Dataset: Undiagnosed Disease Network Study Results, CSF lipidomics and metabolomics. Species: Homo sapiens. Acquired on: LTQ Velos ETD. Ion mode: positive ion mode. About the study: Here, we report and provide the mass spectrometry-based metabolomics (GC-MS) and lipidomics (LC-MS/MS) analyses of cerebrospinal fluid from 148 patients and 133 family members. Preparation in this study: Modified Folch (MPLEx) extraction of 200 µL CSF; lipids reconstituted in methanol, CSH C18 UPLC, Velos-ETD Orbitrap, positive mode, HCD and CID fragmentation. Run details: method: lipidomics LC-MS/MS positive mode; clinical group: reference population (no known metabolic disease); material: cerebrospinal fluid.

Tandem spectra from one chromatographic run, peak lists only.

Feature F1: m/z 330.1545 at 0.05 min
strong (>30%): 186.0783 311.7610
medium (5-30%): 145.1342 187.0168 207.2394 238.2322 245.0042 258.0767 267.0652 270.0757 271.9916 272.8361 288.7568 293.9831 295.1907 302.0219 312.9066
weak (<5%): 237.2480 253.1425 283.2203

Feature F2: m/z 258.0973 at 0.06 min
strong (>30%): 240.1103 241.1730
medium (5-30%): 95.1208 109.1242 112.0416 140.1007 159.1168 171.1521 181.1925 181.9881 183.1486 186.2188 187.1266 198.1182 198.9743 199.9922 213.1563 216.9210 228.1881 231.1024 235.1051 239.1364

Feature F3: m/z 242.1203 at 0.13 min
strong (>30%): 182.0787 200.1195 224.1530 225.1922
medium (5-30%): 143.1157 153.1913 157.1828 185.0668 188.2429 196.2305 197.9103 201.0317 202.0759 206.2337 212.7828
weak (<5%): 197.0965

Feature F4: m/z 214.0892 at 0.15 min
strong (>30%): 196.1635 197.1775
medium (5-30%): 80.9860 109.1349 156.1601 158.0636 160.0959 180.1348 214.0868
weak (<5%): 120.9215

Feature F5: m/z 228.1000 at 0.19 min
strong (>30%): 169.1938 193.2007 211.1945
medium (5-30%): 140.1123 152.1382 165.0240 168.2169 170.1978 187.1203 210.1438

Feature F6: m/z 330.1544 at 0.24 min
strong (>30%): 186.0227 311.8187
medium (5-30%): 73.0524 145.1448 207.0434 211.1125 237.2621 238.1304 244.9839 256.2515 258.1753 269.9691 271.0368 272.2779 294.1718 295.1839 313.2245
weak (<5%): 161.1982

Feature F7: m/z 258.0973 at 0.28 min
strong (>30%): 198.2136 216.9526 241.1823
medium (5-30%): 107.1048 109.1350 146.1482 169.1889 173.9763 180.2015 186.2118 189.2103 194.1400 199.0778 200.0138 202.1251 203.0945 209.7636 212.0925 213.2083 216.1505 220.1227 221.9207

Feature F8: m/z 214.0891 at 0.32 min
strong (>30%): 157.1441 196.0101
medium (5-30%): 58.8992 99.0832 111.0222 119.1439 129.0954 134.9467 153.1425 154.0805 157.9872 161.0973 169.1400 186.2092 197.1676

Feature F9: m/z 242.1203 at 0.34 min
strong (>30%): 182.1945 183.1232 200.1287 213.9975 224.1443
medium (5-30%): 143.0695 153.1051 156.0175 165.1460 185.1578 186.1889 189.2126 197.8964 201.1702 204.0112 210.1891 222.2193
weak (<5%): 181.1290

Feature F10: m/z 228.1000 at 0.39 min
strong (>30%): 175.1888 193.1980 210.0971 211.1935
medium (5-30%): 165.1415 182.1378 186.0965 194.0015
weak (<5%): 59.0675

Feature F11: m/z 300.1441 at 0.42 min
strong (>30%): 282.1369 283.2415
medium (5-30%): 106.0375 124.0273 194.1790 214.9715 225.8595 226.8782 237.1091 240.0758 241.1516 242.0018 256.1763 257.0018 274.9080 279.2069
weak (<5%): 195.9863 244.2509 257.8493 263.8915

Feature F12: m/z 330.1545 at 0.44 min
strong (>30%): 330.1508
medium (5-30%): 145.1125 186.1569 312.0875 313.2427
weak (<5%): 168.9899 171.1776 187.0974 198.1498 207.1286 219.9486 229.2128 237.1812 258.1721 270.1449 271.0494 272.1268 273.1133 274.7407 286.7769 289.1496 311.1935

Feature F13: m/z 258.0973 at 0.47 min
strong (>30%): 186.1956 240.1024 241.1237
medium (5-30%): 147.1255 159.1153 170.1492 172.8911 198.1902 199.9808 213.2459 214.0756 216.8591 217.8394 219.9661 222.0792 223.0722 230.0442 231.1736 241.9023
weak (<5%): 163.0638 215.9855

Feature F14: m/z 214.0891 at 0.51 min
strong (>30%): 128.0605 173.0743 197.1076
medium (5-30%): 98.1223 99.0991 105.9839 113.1400 137.0360 142.1081 143.0682 157.0216 157.9772 203.9678
weak (<5%): 138.0552 169.0336

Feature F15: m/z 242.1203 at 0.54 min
strong (>30%): 182.0886 199.9577 224.0621 225.1245
medium (5-30%): 81.0200 106.0688 157.0271 167.9581 186.1571 196.1718 197.0513 197.8615 199.0264 201.0132 214.9181 219.0205
weak (<5%): 112.9642 212.1630

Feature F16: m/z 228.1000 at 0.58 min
strong (>30%): 193.1805 210.1838 211.2006
medium (5-30%): 141.1063 156.0878 164.9741 168.1410 175.1665 186.1915 187.0654 209.1995
weak (<5%): 124.1136

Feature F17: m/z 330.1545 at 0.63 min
strong (>30%): 330.1501
medium (5-30%): 186.0453 311.9159
weak (<5%): 145.0507 185.0687 187.1515 207.1632 213.0504 237.2498 238.2916 245.1269 254.0177 256.2252 258.1118 269.9343 270.9033 272.2097 273.1544 288.8920 293.9374 295.3677 313.2380

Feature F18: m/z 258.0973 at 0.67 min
strong (>30%): 198.0648 240.0520 241.1458
medium (5-30%): 107.1370 161.0580 167.9268 173.0997 174.1439 183.2089 186.2049 197.1120 198.9474 200.0212 213.1896 215.1811 217.1146 217.9222 230.0259 239.1506 249.2275

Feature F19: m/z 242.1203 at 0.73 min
strong (>30%): 80.9973 182.1557 200.0750 224.1665 225.1082
medium (5-30%): 59.9372 123.0656 126.9729 137.0237 145.0082 156.9972 164.0843 168.0835 183.0785 198.0963 201.0312 203.8269 213.2720
weak (<5%): 214.0900

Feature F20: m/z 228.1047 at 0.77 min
strong (>30%): 193.1008 211.2238
medium (5-30%): 138.1065 150.0912 164.0418 164.8604 169.1859 179.1058 184.0229 187.0078 210.1661

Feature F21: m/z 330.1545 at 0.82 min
strong (>30%): 145.0696 186.0977 207.1465 312.1589 313.0804
medium (5-30%): 187.0567 212.9739 219.1680 227.0544 238.1977 244.8954 256.1631 258.1363 268.0309 270.1422 270.9763 272.1368 272.7744 293.9843 302.1219
weak (<5%): 254.0382 292.0963

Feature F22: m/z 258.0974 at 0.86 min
strong (>30%): 198.1465 216.9435 240.1741 241.1301
medium (5-30%): 106.0981 111.0998 155.1825 158.1636 161.9829 173.1471 181.1631 186.1329 197.1127 199.9461 202.1389 215.2399 215.9106 222.1560 223.0251 236.1025

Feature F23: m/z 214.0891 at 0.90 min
strong (>30%): 131.0483 196.1223 197.2066
medium (5-30%): 57.9135 80.9859 86.0852 132.0376 134.1535 154.1016 155.2050 173.0440 173.9960 178.1186 186.1163

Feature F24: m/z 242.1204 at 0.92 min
strong (>30%): 181.9968 224.2262
medium (5-30%): 81.0123 139.1855 156.9052 165.1320 170.1244 178.1760 183.1326 184.0927 196.0721 197.9130 200.1418
weak (<5%): 130.0972 200.8379

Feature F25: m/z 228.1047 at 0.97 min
strong (>30%): 193.2217 210.1983 211.1782
medium (5-30%): 106.9783 115.0723 121.0422 135.1795 165.0034 169.0587 170.0674 175.1483 182.1881
weak (<5%): 187.1522 192.1813

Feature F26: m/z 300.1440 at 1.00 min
strong (>30%): 282.0916 283.1720
medium (5-30%): 97.0023 106.0849 157.0963 168.1633 173.1464 195.9997 201.0207 214.8239 229.1486 230.2470 232.1991 240.0458 240.9278 242.1237 243.2032 254.1779 255.9837 265.0794 271.2531 281.2235

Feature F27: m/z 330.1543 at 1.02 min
strong (>30%): 330.1518
medium (5-30%): 186.0200 258.1872 269.8017 312.2516 313.1370
weak (<5%): 72.9979 145.1280 175.8918 198.0724 200.0435 201.1861 207.1188 255.1149 256.1460 270.8519 272.1747 273.0760 288.1444 294.1362 298.9478 311.1667

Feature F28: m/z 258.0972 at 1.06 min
strong (>30%): 240.1619 241.2286
medium (5-30%): 126.0956 157.1588 163.2112 168.1028 173.1005 175.9753 181.0715 183.1708 184.1672 197.0067 198.0266 199.8863 214.0216 214.9080 215.7839 216.9058 217.8137 220.0371 239.0850
weak (<5%): 136.9354

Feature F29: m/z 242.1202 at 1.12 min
strong (>30%): 81.0370 182.1273 224.1783
medium (5-30%): 83.0780 98.0577 100.1273 107.9280 113.0407 116.1162 128.0775 157.1741 165.1399 183.1430 184.1295 198.1460 199.1344 200.1328 207.1714 216.0468 223.0998 225.1798
weak (<5%): 211.9453

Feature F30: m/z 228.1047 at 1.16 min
strong (>30%): 175.1532 210.2581 211.1891
medium (5-30%): 98.1258 151.1629 168.0206 169.1542 170.1442 174.1397 185.9508
weak (<5%): 153.0337 186.9016

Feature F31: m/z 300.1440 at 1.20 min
strong (>30%): 282.2008 283.2170
medium (5-30%): 106.1281 108.0079 130.1718 145.0694 168.2132 180.9449 193.0159 221.0402 256.1376 264.8762 272.3145 281.1889
weak (<5%): 215.0345

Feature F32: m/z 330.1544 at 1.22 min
strong (>30%): 186.0625
medium (5-30%): 145.0580 169.1380 186.9896 207.1236 211.0264 238.2264 244.9222 255.2849 256.3086 258.0592 262.2014 270.0724 270.9905 272.1164 272.9053 294.1510 296.1453 311.3101 312.1701 313.0976
weak (<5%): 252.0995

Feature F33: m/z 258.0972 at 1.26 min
strong (>30%): 200.0833 240.1088 241.1987
medium (5-30%): 106.0930 142.1246 165.0603 168.0621 169.9294 186.2000 190.1869 198.0480 198.9512 211.1439 211.9838 215.1345 216.0966 216.9045 223.2489 228.1862 229.2544 230.1376 239.0395

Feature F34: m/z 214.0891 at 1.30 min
strong (>30%): 157.9775 196.1884
medium (5-30%): 121.0190 125.1116 141.0191 142.1081 144.9840 155.1109 164.0978 166.9616 168.0775 172.0288 173.0116 179.1736
weak (<5%): 178.1168

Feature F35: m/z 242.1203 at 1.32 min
strong (>30%): 182.1244 183.1788 214.0436 224.0471 225.2242
medium (5-30%): 81.0150 88.1020 100.0490 153.1045 154.1861 156.9658 170.1075 184.0718 186.1874 197.1899 198.0217 198.9873 201.0933 206.0116 207.0897 212.2084 219.0102

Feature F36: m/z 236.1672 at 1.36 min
strong (>30%): 104.0555
medium (5-30%): 159.0454 171.1043 218.2198

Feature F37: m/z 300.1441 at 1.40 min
strong (>30%): 282.1833 283.2802
medium (5-30%): 225.1666 226.1744 240.8910 242.1703 243.0859
weak (<5%): 106.0656 168.1143

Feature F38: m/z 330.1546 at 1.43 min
strong (>30%): 145.1508 186.0535 312.3647
medium (5-30%): 120.1334 157.1776 207.1365 211.0583 219.1995 244.9846 247.9829 255.2163 256.3033 258.1739 268.1592 270.0739 270.8995 272.1286 273.0239 294.1130 295.0122 307.9324 313.2067

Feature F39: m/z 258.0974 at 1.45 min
strong (>30%): 198.0470 216.9835 240.1372 241.0764
medium (5-30%): 80.9758 110.9828 112.0475 164.0085 183.2179 187.1406 199.0360 200.0068 223.1726 230.1000
weak (<5%): 184.1108 214.1108 222.1505

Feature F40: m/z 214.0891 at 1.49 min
strong (>30%): 196.1357 197.1034
medium (5-30%): 81.0608 124.0996 136.9998 158.0560 173.0331 179.1170 190.9351
weak (<5%): 103.1397

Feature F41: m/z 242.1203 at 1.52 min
strong (>30%): 181.9942 224.1583 225.1606
medium (5-30%): 81.0713 123.0759 124.0763 146.9080 156.9637 163.9376 182.9033 197.9613 199.2191 200.0461 201.0128 206.2383 207.0548 214.8495

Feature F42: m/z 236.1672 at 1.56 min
strong (>30%): 104.0500
medium (5-30%): 159.1241 171.1259 218.0286

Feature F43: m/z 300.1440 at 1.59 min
strong (>30%): 106.1314 214.9940 242.2205 254.2226 257.9510 264.9162 282.1924 283.1889
medium (5-30%): 182.1330 184.1522 199.9924 208.1990 211.1471 219.0014 223.1110 226.1408 240.1880 243.2600 256.2971 257.0149 258.9277 280.8444

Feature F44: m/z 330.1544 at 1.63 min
strong (>30%): 330.1535
medium (5-30%): 186.0285 272.1209 313.2122
weak (<5%): 73.0003 145.1749 185.1274 186.8021 207.0765 241.1725 245.1322 255.2368 256.2285 258.0983 269.2797 270.1603 270.9731 286.0402 288.7134 293.9951 294.9293 312.2998

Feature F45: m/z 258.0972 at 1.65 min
strong (>30%): 200.0207 240.1439 241.2087
medium (5-30%): 126.1007 154.0428 172.8665 176.1194 197.1609 198.8713 202.2404 213.1656 216.1320 216.9598 219.9271 228.7954 233.9662
weak (<5%): 215.0282

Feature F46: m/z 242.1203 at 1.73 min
strong (>30%): 196.1854 214.1703 224.2255
medium (5-30%): 82.9499 93.1074 109.1313 137.0168 140.1517 142.0690 155.0218 157.0209 167.9981 170.1076 189.1826 197.9222 200.1437 201.0894 206.1802 210.1086 225.0419

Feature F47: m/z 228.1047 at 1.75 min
strong (>30%): 193.1872 210.0957 211.1893
medium (5-30%): 133.1067 164.8592 168.0711 169.0302 170.0822 187.0372 192.1539
weak (<5%): 139.0875 199.0324

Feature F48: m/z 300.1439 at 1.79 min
strong (>30%): 282.2606 283.1133
medium (5-30%): 109.0322 166.9839 180.2202 181.0710 198.2063 214.9300 239.9898 242.1073 246.8303 254.0844 255.1961 256.2653 258.9299 264.0192 268.2040
weak (<5%): 56.9989 106.0443 142.0819 224.1239 225.1476

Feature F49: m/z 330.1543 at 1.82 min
strong (>30%): 186.0186 312.1783 313.2349
medium (5-30%): 73.0289 187.0600 207.1761 210.9631 238.2448 241.0899 244.9207 252.1393 255.2387 256.1927 258.1981 260.9478 262.1567 268.1903 269.2208 271.2868 272.1902 293.9301 311.3504

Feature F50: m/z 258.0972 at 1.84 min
strong (>30%): 81.0697 167.8960 199.7769 216.7721 240.1951 241.1569
medium (5-30%): 114.0801 141.1354 155.0442 158.0471 173.1250 184.1834 185.1392 186.0924 199.0850 215.7481 239.2812 244.9988
weak (<5%): 177.8925 226.7398

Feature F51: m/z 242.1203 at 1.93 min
strong (>30%): 182.1589 224.1822
medium (5-30%): 81.0367 128.0623 167.1594 183.1956 184.1492 199.1564 200.0899 200.8886 210.0049 213.1979 214.1667 225.1727
weak (<5%): 197.8337

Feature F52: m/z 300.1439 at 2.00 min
strong (>30%): 242.0763 282.2450 283.0304
medium (5-30%): 107.9258 144.9170 168.1380 195.0788 223.1300 237.1198 241.1041 243.0045 253.1092 264.1502 266.3218 270.1196 273.7493
weak (<5%): 224.9300

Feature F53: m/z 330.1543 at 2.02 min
strong (>30%): 186.1046 312.0713 313.0797
medium (5-30%): 143.1235 207.2346 211.1448 238.1953 254.0842 255.3202 256.2864 258.2362 288.0289 295.2469 311.3176
weak (<5%): 117.0385 168.1603 179.0606 203.1347 212.1302 268.2941 284.1819 303.1908

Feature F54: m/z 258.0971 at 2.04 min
strong (>30%): 241.1676
medium (5-30%): 123.1469 129.1637 166.1821 173.2157 199.0685 200.1899 212.1102 213.8720 217.2769 230.2854 240.2456 248.7578 250.0979
weak (<5%): 106.1070 216.0848 223.2538 226.0483

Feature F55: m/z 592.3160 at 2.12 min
strong (>30%): 575.2604
medium (5-30%): 235.0826 323.1266 367.1522 529.2368 574.4048 582.9880

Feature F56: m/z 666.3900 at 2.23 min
strong (>30%): 649.2822
medium (5-30%): 631.2700 657.4697

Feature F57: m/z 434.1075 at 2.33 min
strong (>30%): 114.0590 321.0410
medium (5-30%): 416.2714 417.2648

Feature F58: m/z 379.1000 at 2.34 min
strong (>30%): 370.7502
medium (5-30%): 321.0482 362.2470 369.9673

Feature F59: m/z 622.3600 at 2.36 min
strong (>30%): 605.2532
medium (5-30%): 587.2604 613.4819

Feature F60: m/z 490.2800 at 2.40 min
strong (>30%): 473.1802 481.0519
medium (5-30%): 455.1751 481.8260

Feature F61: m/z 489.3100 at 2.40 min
strong (>30%): 133.0856 177.1117
medium (5-30%): 102.0671 124.0804 131.0700 146.0932 155.0988 199.1244 221.1378

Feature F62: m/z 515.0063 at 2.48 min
strong (>30%): 104.9920 186.9952 268.9982

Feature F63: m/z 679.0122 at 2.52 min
strong (>30%): 186.9951 268.9980
medium (5-30%): 104.9918
